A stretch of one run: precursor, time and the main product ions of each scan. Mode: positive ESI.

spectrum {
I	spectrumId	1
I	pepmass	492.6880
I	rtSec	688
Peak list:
109.1024 ... 283;
125.1279 ... 276;
133.1219 ... 388;
135.0533 ... 303;
138.1062 ... 415;
149.0260 ... 362;
167.1637 ... 421;
181.1339 ... 290;
184.1268 ... 349;
193.1864 ... 540;
193.2112 ... 322;
199.1954 ... 335;
227.1471 ... 329;
250.0773 ... 355;
255.8828 ... 474;
327.3107 ... 415;
382.2320 ... 526;
397.3345 ... 316;
418.0091 ... 572;
420.4514 ... 290;
423.4039 ... 329;
440.7593 ... 296;
444.5195 ... 290;
478.6687 ... 309;
482.4231 ... 395;
492.6862 ... 1000
}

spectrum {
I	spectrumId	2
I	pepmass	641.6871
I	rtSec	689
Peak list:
97.1295 ... 114;
111.1439 ... 118;
119.1186 ... 101;
124.1243 ... 114;
133.1368 ... 105;
135.1561 ... 133;
177.1597 ... 110;
183.2307 ... 116;
206.8557 ... 105;
253.8842 ... 153;
263.3181 ... 90;
267.2977 ... 103;
282.3512 ... 92;
283.3449 ... 185;
309.3722 ... 122;
335.3995 ... 122;
337.3210 ... 93;
349.3514 ... 123;
373.3722 ... 101;
387.3998 ... 153;
397.4619 ... 99;
460.6542 ... 97;
505.6753 ... 198;
508.3012 ... 99;
510.7088 ... 247;
513.5453 ... 110;
525.7311 ... 101;
574.6812 ... 267;
583.6535 ... 99;
595.6302 ... 97;
639.6400 ... 131;
641.6896 ... 1000
}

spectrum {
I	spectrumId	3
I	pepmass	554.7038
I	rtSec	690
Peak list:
111.1439 ... 284;
130.1306 ... 289;
136.0521 ... 332;
217.0780 ... 289;
255.1719 ... 327;
255.3034 ... 293;
262.0260 ... 312;
294.3654 ... 289;
311.3867 ... 375;
459.3537 ... 312;
492.6762 ... 1000;
493.6899 ... 476;
493.7415 ... 284;
494.6801 ... 356;
506.7024 ... 365;
510.6998 ... 553;
511.7136 ... 851;
512.7065 ... 356;
534.7207 ... 750;
534.7908 ... 293;
535.7071 ... 284;
536.4564 ... 332;
539.7260 ... 284;
551.7711 ... 409;
552.6532 ... 476;
552.6934 ... 289;
552.7604 ... 851
}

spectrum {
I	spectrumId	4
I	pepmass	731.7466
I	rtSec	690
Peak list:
109.1015 ... 188;
123.1488 ... 201;
125.1624 ... 191;
151.1949 ... 213;
153.1224 ... 191;
166.1391 ... 188;
169.1473 ... 207;
174.1979 ... 176;
184.1241 ... 521;
185.1214 ... 194;
185.2221 ... 182;
193.1598 ... 256;
252.2270 ... 170;
269.3134 ... 167;
293.3090 ... 198;
296.0630 ... 151;
362.2962 ... 157;
373.2877 ... 148;
466.6538 ... 167;
466.7159 ... 170;
473.5481 ... 182;
510.6878 ... 296;
513.7050 ... 284;
522.6770 ... 210;
574.7401 ... 151;
575.3169 ... 161;
591.6831 ... 148;
592.6210 ... 173;
613.7224 ... 148;
615.6672 ... 225;
671.7372 ... 151;
672.7442 ... 179;
722.2959 ... 213;
728.9524 ... 151;
729.7948 ... 145;
731.7479 ... 1000
}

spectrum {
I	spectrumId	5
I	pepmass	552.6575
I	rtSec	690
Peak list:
108.1133 ... 29;
123.1462 ... 29;
142.1019 ... 34;
144.1855 ... 30;
166.2032 ... 29;
208.1899 ... 35;
250.3043 ... 80;
251.3175 ... 30;
257.2384 ... 32;
263.9680 ... 41;
264.3271 ... 1000;
265.3305 ... 316;
266.3310 ... 52;
270.3369 ... 130;
278.3465 ... 116;
282.3425 ... 201;
283.3495 ... 49;
291.3209 ... 28;
300.3510 ... 32;
311.3623 ... 41;
323.3701 ... 31;
345.2342 ... 29;
435.3174 ... 34;
492.6513 ... 92;
493.6671 ... 39;
509.5863 ... 34;
510.6690 ... 121;
516.7150 ... 32;
520.6906 ... 43;
520.7583 ... 29;
531.6641 ... 36;
534.6790 ... 33;
535.6934 ... 30;
550.7420 ... 113
}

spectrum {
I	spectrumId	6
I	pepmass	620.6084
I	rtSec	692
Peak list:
97.0110 ... 312;
121.1031 ... 194;
125.1485 ... 217;
132.1122 ... 221;
137.0844 ... 221;
139.1027 ... 266;
140.1245 ... 202;
161.1074 ... 243;
165.1187 ... 213;
209.1532 ... 395;
264.3025 ... 411;
309.2603 ... 205;
338.3784 ... 202;
357.8147 ... 205;
381.3607 ... 209;
459.2648 ... 209;
499.5518 ... 243;
517.5337 ... 205;
519.5145 ... 198;
530.5831 ... 202;
557.5107 ... 247;
557.5720 ... 266;
558.5474 ... 433;
559.5701 ... 445;
560.5660 ... 251;
562.5721 ... 228;
563.6106 ... 202;
579.5217 ... 228;
601.6708 ... 194;
617.5507 ... 384;
617.5979 ... 559;
617.6818 ... 240;
618.5655 ... 236;
618.5892 ... 426;
618.6699 ... 350;
620.6061 ... 1000
}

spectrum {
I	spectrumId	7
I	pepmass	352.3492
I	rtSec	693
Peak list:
108.1035 ... 81;
121.1097 ... 89;
124.0988 ... 112;
141.0838 ... 77;
147.1378 ... 124;
149.1266 ... 104;
150.0480 ... 89;
163.1704 ... 60;
175.0760 ... 75;
181.1137 ... 89;
183.1096 ... 62;
189.1382 ... 85;
194.0746 ... 96;
201.1922 ... 79;
250.1327 ... 85;
251.1776 ... 110;
263.1632 ... 104;
269.0912 ... 77;
277.1828 ... 91;
284.3240 ... 70;
290.1931 ... 79;
294.2028 ... 91;
296.1837 ... 87;
310.1909 ... 112;
350.3991 ... 98;
352.3459 ... 1000
}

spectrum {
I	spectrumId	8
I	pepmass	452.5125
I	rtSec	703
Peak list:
94.8653 ... 29;
97.1069 ... 29;
124.1310 ... 24;
166.1061 ... 23;
178.1851 ... 26;
182.1634 ... 29;
200.2141 ... 22;
200.2448 ... 33;
209.9489 ... 33;
214.2595 ... 47;
226.2686 ... 25;
227.2265 ... 20;
227.9672 ... 26;
228.2474 ... 71;
229.2489 ... 25;
247.9903 ... 23;
256.2733 ... 70;
257.2722 ... 21;
269.9361 ... 29;
278.2588 ... 20;
284.3125 ... 39;
285.1919 ... 25;
296.3535 ... 24;
312.8556 ... 23;
338.1272 ... 27;
350.4162 ... 27;
351.4067 ... 27;
360.2860 ... 24;
365.2724 ... 31;
392.3780 ... 22;
396.4482 ... 39;
405.3315 ... 24;
434.3269 ... 25;
449.4783 ... 25;
450.4355 ... 25;
452.5137 ... 1000
}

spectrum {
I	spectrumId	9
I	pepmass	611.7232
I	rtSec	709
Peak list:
95.1091 ... 83;
100.0975 ... 107;
107.1102 ... 91;
116.1038 ... 89;
137.0969 ... 75;
137.1714 ... 97;
162.1061 ... 88;
164.1349 ... 121;
187.1232 ... 97;
188.0844 ... 93;
204.1224 ... 89;
207.1472 ... 81;
243.1445 ... 102;
243.1941 ... 89;
245.2944 ... 99;
279.3196 ... 81;
283.3529 ... 117;
286.0917 ... 81;
304.9962 ... 83;
311.3832 ... 139;
313.3629 ... 125;
314.3578 ... 88;
335.1888 ... 104;
337.3788 ... 73;
433.3671 ... 73;
478.6769 ... 78;
482.6679 ... 89;
510.7083 ... 88;
554.5760 ... 78;
568.5963 ... 86;
568.6840 ... 75;
569.6539 ... 80;
569.6856 ... 73;
572.6710 ... 73;
609.7266 ... 211;
611.7274 ... 1000
}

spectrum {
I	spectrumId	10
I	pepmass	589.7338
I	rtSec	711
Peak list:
108.1080 ... 33;
109.1253 ... 33;
124.9923 ... 53;
125.1636 ... 33;
140.1769 ... 36;
153.1484 ... 35;
155.1824 ... 33;
164.1343 ... 33;
230.7539 ... 36;
247.2747 ... 39;
258.1521 ... 37;
265.2175 ... 50;
276.1744 ... 36;
290.7161 ... 34;
296.0383 ... 40;
305.3758 ... 39;
307.2979 ... 43;
308.2954 ... 61;
308.3820 ... 1000;
309.2497 ... 35;
317.2290 ... 34;
320.3740 ... 47;
321.3462 ... 34;
325.1169 ... 48;
457.3914 ... 37;
474.0802 ... 40;
482.7552 ... 34;
510.7137 ... 37;
534.3083 ... 39;
541.6122 ... 36;
586.6967 ... 116;
587.6652 ... 40;
587.6991 ... 51;
587.7474 ... 52
}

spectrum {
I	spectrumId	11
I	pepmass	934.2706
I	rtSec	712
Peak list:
89.9309 ... 30;
125.1213 ... 26;
149.0285 ... 26;
216.9833 ... 28;
259.0345 ... 30;
279.0430 ... 27;
292.3386 ... 27;
299.2452 ... 36;
461.2559 ... 36;
480.6772 ... 55;
480.6937 ... 59;
481.6824 ... 57;
482.4800 ... 36;
482.6660 ... 1000;
483.5068 ... 26;
483.6720 ... 326;
483.7550 ... 37;
484.6696 ... 153;
485.6881 ... 34;
511.7103 ... 25;
511.7809 ... 26;
512.7348 ... 24;
533.5649 ... 27;
538.7377 ... 60;
538.8351 ... 33;
539.7529 ... 70;
576.7439 ... 28;
603.6679 ... 25;
606.6612 ... 27;
615.7883 ... 32;
618.7321 ... 36;
620.7117 ... 31;
747.6924 ... 27;
755.8469 ... 26;
879.9650 ... 24;
931.0005 ... 26
}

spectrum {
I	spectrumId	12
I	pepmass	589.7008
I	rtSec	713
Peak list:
97.1114 ... 43;
101.0851 ... 32;
113.1393 ... 46;
127.1042 ... 39;
136.1234 ... 32;
162.0975 ... 36;
165.0953 ... 35;
171.0122 ... 40;
188.1398 ... 34;
191.0825 ... 36;
233.1402 ... 38;
274.1918 ... 40;
277.0864 ... 41;
280.3289 ... 34;
284.9243 ... 43;
306.3562 ... 35;
307.3821 ... 196;
308.3681 ... 1000;
309.3705 ... 129;
310.3758 ... 61;
311.3242 ... 34;
315.2828 ... 34;
319.2701 ... 32;
325.3975 ... 441;
326.3985 ... 121;
350.2480 ... 34;
364.2781 ... 34;
406.3528 ... 34;
413.3435 ... 34;
460.4340 ... 32;
510.6807 ... 37;
523.4466 ... 36;
541.5804 ... 37;
586.6772 ... 150;
586.7543 ... 44;
587.6810 ... 90
}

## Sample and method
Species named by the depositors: Pseudomonas aeruginosa group
Instrument: maXis
Setting: pH 5
Health: cystic fibrosis
Material: sputum culture in artificial CF medium
Title: WinCF pH Experiments
Keywords: cystic fibrosis
Repository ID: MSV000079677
